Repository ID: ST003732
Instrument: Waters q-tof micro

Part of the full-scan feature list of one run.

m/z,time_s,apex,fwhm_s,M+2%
338.342,497,3.8e3,14,-
161.133,497,3.1e3,3,-
175.148,497,2.0e3,2,-
147.118,497,1.9e3,3,-
689.568,497,1.8e3,3,-
257.226,497,1.4e3,3,-
933.789,498,1.1e4,9,-
935.810,498,3.7e3,2,-
694.644,498,3.3e3,3,22
135.117,498,2.1e3,3,-
1019.941,498,1.7e3,3,-
243.212,498,1.5e3,3,-
942.838,498,1.4e3,2,-
980.864,498,7.4e3,7,-
371.357,498,3.4e3,3,-
952.831,498,3.3e3,3,-
694.654,498,2.9e3,2,-
970.861,498,3.1e3,10,-
699.605,498,2.8e3,3,-
720.662,498,2.9e3,3,-
561.525,498,1.8e3,4,-
647.569,498,1.7e3,3,-
834.790,499,8.0e3,6,-
960.810,499,5.7e3,5,-
995.873,499,2.6e3,5,-
1006.879,499,2.4e3,6,-
957.860,499,3.6e3,5,-
985.819,499,2.4e3,7,-
840.754,499,3.8e3,2,-
942.844,499,2.7e3,2,-
937.754,499,2.5e3,5,-
725.618,499,1.8e3,3,-
921.790,499,4.4e3,4,-
959.804,499,8.3e3,5,-
897.724,499,3.3e3,2,-
875.816,499,2.3e3,4,-
983.886,499,1.5e3,2,-
895.772,500,1.1e4,3,-
975.776,500,6.1e3,3,-
830.715,500,2.9e3,3,-
996.872,500,1.8e3,2,-
860.803,500,3.6e3,3,-
922.791,500,3.1e3,4,-
836.799,500,2.9e3,4,-
746.682,500,2.7e3,2,17
961.817,500,2.7e3,6,-
919.847,500,2.2e3,4,-
751.633,500,1.7e3,2,-
840.798,500,1.4e3,5,-
937.766,500,3.5e3,2,-
808.776,500,7.8e3,3,20
911.746,500,7.7e3,4,-
813.732,500,7.1e3,3,17
896.775,500,7.0e3,4,-
535.507,500,3.7e3,3,-
849.798,500,2.6e3,3,-
942.833,500,2.1e3,4,-
915.776,500,2.0e3,3,-
791.745,500,1.8e3,2,-
829.707,500,4.9e3,2,-
911.820,500,1.7e3,3,-
958.857,500,1.7e3,3,-
977.773,500,1.5e3,3,-
1067.911,500,1.5e3,2,-
950.766,501,3.8e3,8,-
935.809,501,1.8e3,2,-
1001.796,501,1.7e3,4,-
288.923,501,1.6e3,6,-
884.789,501,1.4e3,2,-
537.523,501,3.4e3,4,-
921.781,501,2.9e3,1,-
897.785,501,2.3e3,3,-
871.754,501,2.1e3,3,-
938.763,501,1.6e3,5,-
1007.886,501,1.6e3,2,-
913.749,501,2.4e3,3,-
1066.908,501,2.0e3,3,-
985.834,501,2.0e3,2,-
982.874,501,1.9e3,4,-
788.724,501,1.6e3,2,-
869.757,501,9.2e3,5,-
886.734,501,4.4e3,3,-
1066.917,501,1.6e3,4,-
861.804,501,1.6e3,4,-
1040.898,502,3.5e3,2,-
936.828,502,2.1e3,2,-
782.763,502,2.0e3,2,-
803.687,502,1.8e3,3,-
195.123,502,1.5e3,10,-
839.750,502,4.7e3,2,-
509.491,502,1.7e3,3,-
875.812,502,1.5e3,1,-
889.759,502,1.4e3,3,-
870.760,502,5.8e3,4,-
787.713,502,2.4e3,3,-
862.808,502,2.3e3,4,-
1067.923,502,1.4e3,2,-
301.138,502,1.4e3,3,-
885.731,502,7.6e3,3,-
886.820,502,1.6e3,4,-
370.358,502,2.2e3,4,-
875.827,503,2.1e3,3,-
840.742,503,1.7e3,1,-
383.367,503,1.6e3,2,-
838.787,503,1.1e4,2,-
843.741,503,4.6e3,3,24
859.716,503,3.6e3,3,21
941.815,503,1.5e3,2,-
903.823,503,3.8e3,3,-
912.827,503,1.5e3,2,-
951.769,503,2.2e3,2,-
908.768,503,2.1e3,3,-
931.755,503,1.9e3,3,-
907.746,503,2.3e3,2,-
903.812,503,1.9e3,2,-
829.697,503,1.5e3,2,-
915.776,504,2.0e3,3,-
883.754,504,1.9e3,1,-
938.868,504,1.4e3,3,-
708.512,504,1.5e3,6,-
933.772,505,5.0e3,1,-
912.833,505,4.7e3,7,-
917.796,505,4.0e3,3,-
722.507,505,1.6e3,13,-
862.820,505,2.6e3,4,-
942.851,505,2.1e3,4,-
953.862,505,2.0e3,2,-
867.774,505,2.1e3,4,-
913.840,505,3.5e3,3,-
841.762,505,2.1e3,2,-
933.883,505,1.6e3,2,-
836.805,506,3.4e3,2,-
891.779,506,2.8e3,2,24
971.876,506,5.7e3,4,-
958.871,506,4.5e3,6,-
887.827,506,3.4e3,2,-
929.831,506,2.6e3,2,-
907.751,506,2.1e3,2,-
978.794,506,2.1e3,8,-
857.744,506,1.4e3,3,-
947.857,506,3.2e3,1,-
961.820,506,3.7e3,12,-
973.873,506,1.6e3,2,-
890.808,506,1.4e3,1,-
997.889,506,1.3e3,8,-
957.866,507,7.2e3,5,-
886.819,507,4.4e3,3,-
977.787,507,3.6e3,4,-
947.892,507,2.0e3,2,-
960.888,507,2.1e3,4,-
984.890,508,2.2e3,7,-
982.880,508,4.6e3,6,-
934.870,508,3.3e3,3,-
948.864,508,1.4e3,2,-
938.849,508,2.2e3,3,-
983.882,509,4.1e3,5,-
577.516,509,1.6e3,4,-
956.864,509,8.3e3,6,-
579.534,509,2.2e3,3,-
886.794,510,3.0e3,1,-
933.856,510,2.3e3,2,-
411.397,510,1.5e3,4,-
977.798,510,2.1e3,2,-
551.507,510,1.4e3,1,-
952.813,510,1.4e3,2,-
1006.881,510,1.3e3,2,-
1008.898,510,1.9e3,5,-
860.789,510,1.8e3,2,-
971.886,511,1.8e3,1,-
708.508,511,1.4e3,6,-
722.510,511,1.8e3,4,-
301.145,511,1.7e3,2,-
859.750,511,1.5e3,1,-
962.820,512,2.3e3,9,-
944.864,512,2.7e3,5,-
888.841,513,1.7e3,4,-
903.846,513,3.3e3,4,-
971.874,513,1.4e3,4,-
589.555,513,2.2e3,3,-
845.788,513,1.8e3,3,-
909.773,513,2.4e3,2,-
889.836,513,2.3e3,2,-
664.451,513,1.7e3,2,-
885.752,513,1.4e3,3,-
867.782,513,9.9e3,4,22
918.849,514,6.9e3,4,-
923.804,514,3.0e3,4,-
939.781,514,2.2e3,3,-
982.887,514,1.7e3,2,-
887.752,514,1.5e3,1,-
1008.898,514,1.8e3,3,-
946.874,514,1.4e3,2,-
877.833,514,6.7e3,3,-
563.540,514,1.0e4,3,22
864.831,514,5.3e3,4,-
819.779,514,4.4e3,3,20
820.780,514,3.3e3,1,-
945.851,514,1.6e3,3,-
888.827,514,1.5e3,3,-
890.849,515,1.4e3,2,-
